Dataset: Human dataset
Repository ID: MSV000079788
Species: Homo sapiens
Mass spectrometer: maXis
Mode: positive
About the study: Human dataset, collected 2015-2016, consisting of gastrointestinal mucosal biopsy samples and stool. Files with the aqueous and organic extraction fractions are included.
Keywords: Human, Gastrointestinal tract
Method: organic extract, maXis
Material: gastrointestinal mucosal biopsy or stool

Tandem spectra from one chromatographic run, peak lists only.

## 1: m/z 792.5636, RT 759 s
125.0003 (3), 146.9809 (3), 184.0733 (100), 185.0758 (5), 651.5364 (30), 652.5375 (17), 653.5399 (3)

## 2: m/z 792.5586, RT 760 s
124.9986 (3), 131.0864 (2), 146.9811 (3), 184.0730 (100), 185.0744 (5), 267.2664 (2), 341.3050 (3), 354.2787 (3), 385.2726 (3), 651.5342 (36), 652.5362 (24), 653.5421 (5), 790.5696 (2)

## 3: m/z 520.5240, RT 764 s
93.9738 (9), 104.1090 (6), 123.1212 (10), 129.0694 (7), 162.1203 (5), 167.2064 (9), 178.1338 (6), 184.0780 (14), 202.1043 (8), 223.0639 (6), 236.2448 (7), 249.2230 (9), 252.2753 (20), 256.2669 (6), 264.2753 (100), 265.2775 (29), 265.3061 (8), 266.2757 (7), 267.2784 (6), 268.2737 (10), 282.2840 (24), 283.2897 (13), 288.2419 (6), 296.2478 (6), 319.3373 (6), 332.1011 (8), 339.3049 (6), 367.1434 (6), 391.3069 (9), 434.2137 (6), 487.5295 (6), 517.4023 (6), 518.2302 (8), 518.4066 (7), 518.4864 (14), 520.5189 (7)

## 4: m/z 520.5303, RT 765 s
104.1122 (2), 107.0888 (2), 114.1052 (3), 121.1053 (3), 135.1341 (2), 151.0377 (2), 163.1591 (2), 167.0696 (2), 184.0794 (7), 200.8455 (2), 207.1882 (2), 211.2104 (2), 226.1529 (2), 230.1553 (2), 247.2529 (2), 250.2716 (2), 252.2800 (27), 253.2860 (5), 256.2698 (3), 264.2795 (100), 265.2816 (30), 265.9572 (2), 266.2296 (3), 268.2736 (3), 282.2906 (22), 283.2943 (3), 284.2968 (2), 285.1891 (3), 305.2589 (3), 344.3329 (2), 442.8230 (2), 490.5308 (2), 503.5080 (3), 517.3904 (2), 517.4628 (2), 518.4838 (3)

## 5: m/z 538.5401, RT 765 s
252.2789 (12), 253.2814 (2), 256.2722 (3), 264.2792 (100), 265.2821 (17), 282.2898 (16), 283.2932 (2), 520.5315 (3)

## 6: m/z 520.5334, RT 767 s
252.2789 (11), 253.2817 (3), 256.2736 (2), 264.2801 (100), 265.2831 (21), 266.2864 (4), 282.2914 (16), 283.2952 (3)

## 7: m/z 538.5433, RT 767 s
252.2794 (12), 256.2744 (2), 264.2814 (100), 265.2836 (20), 282.2915 (18), 283.2943 (3), 520.5317 (3)

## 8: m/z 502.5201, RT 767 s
95.0846 (8), 109.0664 (6), 124.0268 (6), 139.0797 (7), 149.1193 (6), 184.0804 (10), 193.1599 (9), 203.1871 (9), 204.1926 (9), 211.8761 (6), 219.1479 (7), 220.0523 (7), 236.2453 (6), 247.2130 (12), 251.2613 (10), 263.2581 (6), 264.2798 (100), 265.2857 (35), 277.0877 (7), 292.1234 (6), 295.0663 (5), 333.1575 (6), 361.2838 (8), 362.2984 (17), 387.2536 (10), 389.1923 (5), 404.2648 (8), 440.4433 (7), 457.3012 (12), 463.1905 (8), 499.4346 (8), 500.5486 (8), 502.5163 (10)

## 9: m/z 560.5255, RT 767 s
97.1013 (3), 116.1467 (2), 118.0806 (2), 158.1084 (3), 158.9845 (2), 173.1365 (3), 175.1538 (2), 184.0750 (2), 215.1146 (2), 280.2700 (2), 281.2693 (2), 295.1277 (2), 304.3021 (2), 309.2845 (2), 355.1329 (2), 401.1852 (2), 426.5089 (3), 427.8072 (3), 431.4123 (2), 441.3449 (2), 449.3698 (2), 456.1797 (2), 499.4551 (2), 501.4785 (2), 518.3918 (2), 544.5336 (2), 545.5499 (2), 546.5673 (2), 551.9387 (2), 557.4678 (2), 557.5100 (3), 558.5118 (2), 558.9941 (2), 560.5268 (100)

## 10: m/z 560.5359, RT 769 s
114.1012 (4), 151.0287 (3), 174.1507 (3), 182.2006 (2), 191.1958 (3), 198.2268 (3), 209.0652 (3), 217.1495 (2), 219.1842 (3), 221.8320 (2), 253.2896 (2), 275.0547 (3), 280.2816 (2), 283.2781 (2), 285.3058 (2), 290.2020 (4), 306.3394 (2), 331.3589 (3), 333.3049 (2), 349.3230 (2), 357.3303 (2), 379.9488 (3), 406.1086 (3), 409.1990 (2), 419.2769 (3), 434.2860 (2), 444.2724 (4), 469.7416 (2), 506.4497 (2), 542.5201 (2), 542.5782 (2), 552.9670 (2), 553.5047 (3), 557.4776 (2), 558.2288 (2), 560.5355 (100)

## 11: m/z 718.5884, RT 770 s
95.0986 (5), 109.1088 (4), 123.1236 (4), 125.0059 (6), 125.1437 (5), 139.1207 (3), 163.1840 (4), 165.1809 (3), 184.0874 (40), 185.0891 (6), 185.1438 (4), 233.2117 (3), 240.2645 (4), 241.2577 (4), 248.2611 (4), 265.2697 (7), 266.2728 (4), 279.1766 (4), 308.3145 (6), 309.3161 (3), 309.3831 (4), 313.2961 (8), 337.2894 (4), 337.4099 (3), 339.3204 (5), 409.1779 (4), 419.2596 (3), 450.3212 (3), 465.9485 (4), 577.5586 (100), 577.6287 (10), 577.6915 (4), 578.5607 (43), 579.5689 (6), 580.5637 (3), 581.9104 (3)

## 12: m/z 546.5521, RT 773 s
102.1330 (8), 110.1033 (5), 129.1060 (8), 133.1072 (8), 163.1581 (5), 173.8104 (5), 177.1758 (8), 182.9264 (7), 184.0787 (7), 207.1444 (5), 236.7511 (8), 237.1305 (6), 245.2837 (7), 250.2642 (22), 251.2672 (6), 256.1864 (6), 262.2654 (100), 263.2681 (24), 264.2839 (18), 265.3247 (4), 273.8923 (4), 280.2773 (16), 281.2786 (7), 282.2902 (9), 285.3126 (5), 294.3003 (5), 363.1969 (6), 419.4145 (5), 420.4370 (9), 432.1543 (5), 447.4572 (5), 528.5415 (5), 530.5222 (6), 543.4856 (7), 544.5825 (6), 544.9359 (7)

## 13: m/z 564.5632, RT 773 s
250.2651 (12), 251.2698 (4), 262.2658 (100), 263.2694 (20), 264.2809 (18), 265.2851 (3), 280.2770 (17), 281.2778 (3), 282.2912 (5), 546.5486 (4), 547.5549 (3)

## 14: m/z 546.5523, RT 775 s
93.0742 (7), 101.0760 (5), 102.1350 (5), 116.1517 (6), 149.1348 (4), 153.9850 (5), 165.0986 (5), 178.1270 (6), 207.1330 (4), 220.1864 (5), 231.1840 (5), 250.2652 (11), 251.2629 (7), 252.2808 (8), 253.2835 (5), 255.8684 (5), 259.2756 (4), 262.2652 (100), 262.3038 (9), 263.2701 (33), 264.2823 (47), 265.2811 (10), 280.2738 (26), 281.2770 (6), 282.2937 (4), 283.0808 (4), 283.2955 (7), 284.3102 (5), 308.2141 (4), 324.3009 (4), 341.2741 (5), 370.2583 (4), 495.8619 (4), 516.5601 (4), 528.5416 (4), 544.4932 (4)

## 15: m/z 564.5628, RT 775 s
250.2648 (13), 251.2677 (3), 252.2799 (2), 262.2658 (100), 263.2690 (24), 264.2806 (34), 265.2849 (5), 280.2769 (17), 281.2801 (4), 282.2913 (4), 284.3085 (3), 546.5488 (4)

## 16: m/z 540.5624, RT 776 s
95.0902 (3), 109.1071 (6), 111.1215 (5), 123.1211 (3), 240.2789 (3), 252.2806 (13), 254.2971 (8), 255.3048 (2), 256.2758 (61), 257.2787 (14), 264.2813 (82), 265.2845 (26), 266.2967 (56), 267.3002 (12), 280.2780 (3), 282.2903 (14), 283.2948 (3), 284.3084 (88), 285.3122 (19), 286.3153 (4), 302.3203 (16), 303.3230 (4), 504.5382 (9), 505.5426 (3), 520.5346 (3), 522.5514 (100), 523.5543 (39), 524.5567 (10), 540.5604 (4)

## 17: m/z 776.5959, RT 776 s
63.0132 (5), 93.0753 (4), 95.0929 (10), 119.0944 (5), 131.0968 (4), 133.1119 (10), 141.9766 (6), 145.1115 (4), 149.1057 (5), 155.0176 (5), 159.0858 (5), 161.1054 (7), 175.1193 (4), 175.1628 (5), 180.0504 (6), 184.0825 (100), 185.0867 (17), 186.0926 (7), 201.1349 (4), 203.1965 (5), 239.2505 (5), 265.2277 (5), 294.3275 (7), 295.3332 (5), 307.3126 (19), 308.3130 (6), 385.2921 (55), 386.2983 (25), 386.3764 (5), 387.3077 (7), 392.3126 (18), 393.3174 (8), 509.3201 (5), 635.5815 (7), 636.5790 (9), 772.6285 (5)

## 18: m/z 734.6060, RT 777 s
86.0198 (4), 98.9856 (3), 104.1153 (3), 124.9725 (4), 125.0077 (3), 129.0586 (3), 137.0858 (4), 166.0688 (3), 183.2088 (3), 184.0142 (4), 184.0812 (100), 185.0892 (12), 186.0898 (3), 187.0848 (3), 190.1040 (2), 191.1881 (3), 203.1953 (4), 231.1870 (3), 265.2665 (3), 280.3197 (4), 281.3244 (3), 325.2144 (3), 330.2958 (3), 361.2963 (4), 361.9215 (3), 378.3073 (5), 406.3725 (2), 496.3792 (4), 584.4342 (3), 589.5972 (3), 639.5209 (2), 645.5675 (3), 730.6522 (2), 731.5928 (2), 732.5824 (3), 734.6078 (10)

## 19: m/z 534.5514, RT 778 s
95.0880 (7), 137.1046 (9), 149.1375 (8), 150.1150 (9), 165.9377 (8), 195.1085 (8), 233.8791 (7), 240.1249 (7), 252.2796 (20), 253.2808 (7), 256.2753 (10), 262.2646 (8), 263.2505 (9), 263.2957 (9), 264.1738 (7), 264.2822 (100), 264.3192 (12), 265.2637 (8), 265.2961 (8), 266.2981 (34), 276.0750 (7), 276.2885 (9), 278.2980 (78), 279.2988 (13), 280.2774 (32), 280.3322 (11), 281.2843 (15), 282.2910 (15), 284.3269 (9), 296.3120 (8), 298.2868 (8), 505.5461 (8), 520.5344 (15), 522.5533 (15), 522.5909 (7), 531.4169 (12)

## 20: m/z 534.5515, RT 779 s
95.0890 (5), 100.0802 (6), 109.1064 (6), 111.0523 (6), 119.0857 (6), 121.1050 (9), 148.8411 (5), 151.8169 (5), 165.1649 (5), 225.2474 (5), 228.1172 (5), 236.2405 (6), 250.1957 (5), 250.2600 (6), 252.2811 (14), 256.2783 (5), 260.0955 (5), 264.2796 (57), 266.2986 (29), 267.3008 (8), 278.2975 (100), 279.3010 (30), 279.3392 (6), 280.2772 (11), 280.3064 (5), 282.2906 (9), 283.2881 (5), 284.3055 (10), 296.3088 (30), 298.3132 (5), 502.5211 (5), 516.2968 (7), 517.5306 (5), 520.5396 (6), 531.3721 (5), 531.4844 (6)

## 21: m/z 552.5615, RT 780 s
250.2660 (5), 252.2785 (3), 256.2756 (2), 264.2815 (24), 265.2851 (6), 266.2968 (12), 267.3022 (3), 278.2976 (100), 279.3004 (21), 280.3027 (2), 282.2924 (6), 296.3095 (22), 297.3110 (3), 516.5354 (3), 534.5515 (4), 535.5519 (2)

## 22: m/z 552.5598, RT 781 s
107.0895 (2), 238.2659 (2), 250.2635 (16), 251.2673 (3), 252.2790 (17), 253.2835 (3), 256.2731 (2), 264.2802 (100), 264.3335 (2), 265.2839 (25), 266.2950 (8), 267.3014 (2), 268.2740 (3), 278.2963 (82), 279.3000 (16), 280.3014 (3), 282.2910 (18), 283.2942 (4), 296.3076 (13), 297.3129 (4), 534.5479 (4)

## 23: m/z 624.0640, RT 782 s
331.9677 (2), 393.9895 (3), 413.9971 (2), 415.9892 (2), 456.0070 (2), 476.0150 (4), 478.0115 (5), 540.0316 (14), 558.0411 (5), 622.0585 (100), 624.0640 (3)

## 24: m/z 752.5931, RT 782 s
105.0743 (9), 107.0918 (20), 109.1048 (10), 109.9298 (11), 111.1210 (9), 121.1111 (9), 132.0949 (9), 161.1198 (9), 163.1573 (9), 173.1523 (9), 175.1462 (10), 177.1142 (11), 187.1546 (8), 198.1287 (9), 203.1861 (9), 212.1225 (10), 217.1636 (9), 234.1726 (10), 243.1919 (9), 279.2784 (17), 280.2865 (9), 281.2631 (10), 361.2910 (14), 364.2778 (28), 365.2802 (17), 386.3003 (10), 389.3228 (100), 389.4283 (12), 389.9188 (13), 390.3275 (41), 391.3199 (9), 420.3006 (9), 438.3132 (15), 532.3895 (9), 611.5897 (9), 612.5825 (10)

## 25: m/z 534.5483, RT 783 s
95.0884 (3), 101.9335 (3), 103.0100 (3), 110.1005 (3), 121.1065 (7), 125.0071 (3), 135.1225 (4), 170.1519 (3), 175.1221 (3), 194.2083 (3), 235.9977 (3), 236.2436 (3), 238.2615 (5), 244.2992 (3), 250.2635 (27), 251.2631 (7), 252.2797 (17), 253.2799 (7), 256.2675 (5), 262.2652 (3), 264.2800 (100), 265.2823 (22), 266.2887 (4), 270.2886 (7), 278.2970 (12), 279.3000 (5), 280.2715 (8), 282.2902 (29), 283.2997 (3), 296.3112 (3), 326.8345 (3), 478.4543 (3), 490.1869 (4), 516.5488 (5), 532.5421 (3), 534.5471 (7)

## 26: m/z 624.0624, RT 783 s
331.9700 (3), 393.9867 (5), 413.9943 (2), 456.0078 (3), 476.0146 (4), 478.0096 (9), 540.0296 (13), 558.0396 (4), 622.0576 (100), 624.0613 (3)

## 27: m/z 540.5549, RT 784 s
89.0802 (4), 99.8804 (4), 109.1083 (6), 118.9674 (4), 123.1204 (5), 135.1208 (5), 165.1684 (5), 188.0983 (4), 213.1009 (5), 233.0379 (5), 236.2473 (6), 239.2446 (4), 250.2592 (5), 252.2819 (12), 253.2816 (5), 256.2717 (15), 257.2682 (5), 264.2766 (100), 265.2836 (16), 266.2931 (14), 268.3087 (22), 272.2635 (5), 282.2898 (28), 283.2936 (7), 284.2027 (5), 284.3066 (30), 285.3110 (7), 300.3018 (10), 302.3154 (15), 504.5283 (5), 520.5206 (6), 522.5421 (14), 523.5473 (13), 524.5649 (5), 538.5457 (6), 540.5562 (5)

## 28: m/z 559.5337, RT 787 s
135.1259 (3), 153.0928 (3), 193.1132 (3), 204.7784 (2), 213.1310 (3), 229.0447 (2), 233.1574 (2), 248.2329 (2), 261.2235 (2), 262.2599 (4), 280.2831 (2), 300.3167 (2), 325.1866 (2), 361.3134 (3), 402.2797 (2), 409.2468 (3), 419.2641 (2), 444.0452 (2), 449.7054 (2), 453.7824 (2), 458.9887 (2), 476.1034 (2), 487.2542 (2), 514.4022 (3), 517.8467 (3), 519.5354 (2), 526.3539 (2), 539.4223 (2), 541.3770 (2), 544.5127 (3), 553.2586 (2), 556.4690 (2), 556.5833 (2), 557.8302 (3), 559.5343 (100)

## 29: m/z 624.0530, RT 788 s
393.9821 (4), 413.9885 (2), 415.9862 (3), 456.0024 (5), 476.0077 (5), 478.0044 (6), 540.0231 (18), 558.0341 (4), 622.0496 (100), 624.0525 (3)

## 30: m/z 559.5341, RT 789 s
146.0794 (1), 254.2445 (1), 256.2866 (1), 270.2151 (1), 281.2724 (1), 306.2814 (1), 315.8947 (1), 316.3329 (1), 339.8956 (1), 345.3263 (1), 377.3303 (1), 406.0642 (1), 415.2727 (2), 460.3355 (1), 461.3853 (2), 461.4621 (2), 493.9510 (1), 494.8084 (1), 501.3030 (1), 505.7680 (1), 515.6011 (2), 518.6840 (2), 522.4347 (1), 539.5840 (1), 540.2722 (1), 541.5158 (1), 541.5995 (1), 541.6731 (1), 549.2916 (1), 551.3714 (1), 556.4990 (1), 557.0529 (1), 557.5111 (1), 557.8456 (1), 559.5340 (100)

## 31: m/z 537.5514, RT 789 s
225.2161 (2), 252.2748 (2), 254.2560 (4), 264.2766 (15), 264.3105 (2), 265.2790 (6), 281.3044 (19), 282.2878 (100), 283.2914 (26), 284.2957 (3), 285.3065 (3), 299.3140 (20), 300.3086 (3), 310.3214 (3), 502.5070 (3), 519.5421 (2), 535.3419 (5)

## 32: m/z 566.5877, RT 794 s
236.2522 (4), 252.2826 (14), 253.2867 (2), 264.2848 (100), 265.2874 (23), 266.2904 (5), 282.2963 (20), 283.2985 (6), 284.3114 (3), 548.5693 (7), 549.5784 (3)

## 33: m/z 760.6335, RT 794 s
77.0427 (9), 167.8451 (8), 184.0490 (8), 184.0836 (100), 185.0886 (6), 186.0826 (9), 212.0221 (6), 551.5479 (7), 552.5381 (4), 699.5295 (4), 737.4370 (5), 758.6254 (3), 760.6337 (14)

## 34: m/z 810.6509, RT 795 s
125.0119 (13), 184.0857 (100), 185.0871 (4), 186.0555 (9), 186.0880 (10), 341.3337 (8), 600.5494 (7), 685.5310 (7), 734.6003 (5), 749.5294 (6), 781.6932 (9), 810.6577 (6)

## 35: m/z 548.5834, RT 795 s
70.9457 (5), 93.0730 (5), 97.1086 (5), 135.1254 (4), 207.7974 (6), 210.8401 (4), 236.2556 (9), 237.2579 (4), 247.2622 (4), 252.2865 (18), 253.2907 (4), 254.2618 (8), 263.3317 (3), 264.1808 (5), 264.2888 (100), 265.2895 (29), 267.0934 (4), 282.2998 (26), 283.3004 (4), 284.3151 (9), 300.3102 (4), 320.3628 (4), 494.0436 (4), 504.3757 (5), 505.4745 (3), 518.5500 (5), 530.5327 (5), 530.5922 (3), 545.4134 (4)

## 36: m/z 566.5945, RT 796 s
236.2550 (6), 237.2583 (3), 252.2886 (11), 253.2908 (3), 254.2661 (2), 264.2889 (100), 265.2916 (21), 266.2975 (2), 282.3004 (18), 283.3035 (6), 548.5832 (3)

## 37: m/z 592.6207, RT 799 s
121.1122 (5), 124.0038 (4), 147.1370 (6), 172.0321 (3), 177.1433 (4), 191.1986 (4), 193.1330 (3), 199.0677 (3), 209.1345 (5), 210.2457 (6), 222.1050 (5), 224.2550 (3), 226.2779 (3), 233.1379 (4), 233.2438 (3), 236.2601 (12), 250.2744 (11), 252.2924 (3), 262.2762 (100), 263.2817 (17), 264.2901 (11), 264.9018 (3), 265.1995 (3), 280.2885 (21), 281.2902 (17), 282.2968 (4), 312.3577 (5), 447.3283 (4), 447.4671 (3), 509.5874 (4), 556.6010 (3), 575.6092 (3), 575.6200 (3), 575.6868 (4), 577.6105 (4), 589.3748 (3)

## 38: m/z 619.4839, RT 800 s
126.0014 (28), 185.9656 (13), 202.9939 (9), 246.9371 (13), 247.9516 (16), 264.2904 (9), 269.9667 (9), 287.9753 (11), 289.9702 (15), 290.9500 (12), 290.9729 (14), 311.9716 (16), 331.9854 (21), 332.9678 (16), 333.9803 (10), 351.9911 (11), 352.9730 (10), 353.9873 (10), 354.9672 (11), 392.0014 (9), 394.0079 (28), 412.0266 (9), 414.0128 (21), 416.0127 (24), 417.0182 (13), 456.0300 (24), 458.0258 (10), 476.0350 (17), 478.0346 (75), 540.0554 (100), 541.0625 (15), 558.0671 (59), 559.0732 (10), 603.0869 (12), 617.4746 (9), 619.4850 (11)

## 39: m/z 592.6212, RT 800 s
101.8702 (5), 102.0991 (4), 233.2445 (3), 234.2383 (4), 236.2597 (3), 237.2477 (5), 250.2774 (28), 251.2758 (6), 253.1202 (6), 255.0816 (3), 262.2766 (100), 262.3213 (3), 263.2778 (17), 263.7032 (3), 264.2927 (10), 265.2840 (3), 265.3197 (4), 277.3195 (4), 280.2895 (22), 281.2961 (10), 293.3279 (4), 296.3384 (4), 312.3629 (4), 313.3503 (4), 422.1316 (3), 543.4147 (6), 545.4323 (4), 545.5995 (3), 546.5982 (4), 556.5886 (4), 574.4720 (3), 574.5988 (8), 575.3156 (4), 575.6150 (5), 578.8972 (3), 590.4830 (3)

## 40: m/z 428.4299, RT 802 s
101.0758 (6), 131.0096 (9), 148.1215 (8), 165.1038 (10), 182.0730 (6), 183.0533 (5), 203.1226 (6), 233.2487 (6), 245.2041 (7), 246.2114 (8), 284.2124 (5), 347.8620 (5), 359.2583 (5), 376.1860 (6), 396.4625 (7), 399.3850 (5), 410.3484 (7), 412.3983 (17), 413.3943 (6), 416.4352 (5), 426.2936 (6), 428.4295 (100)
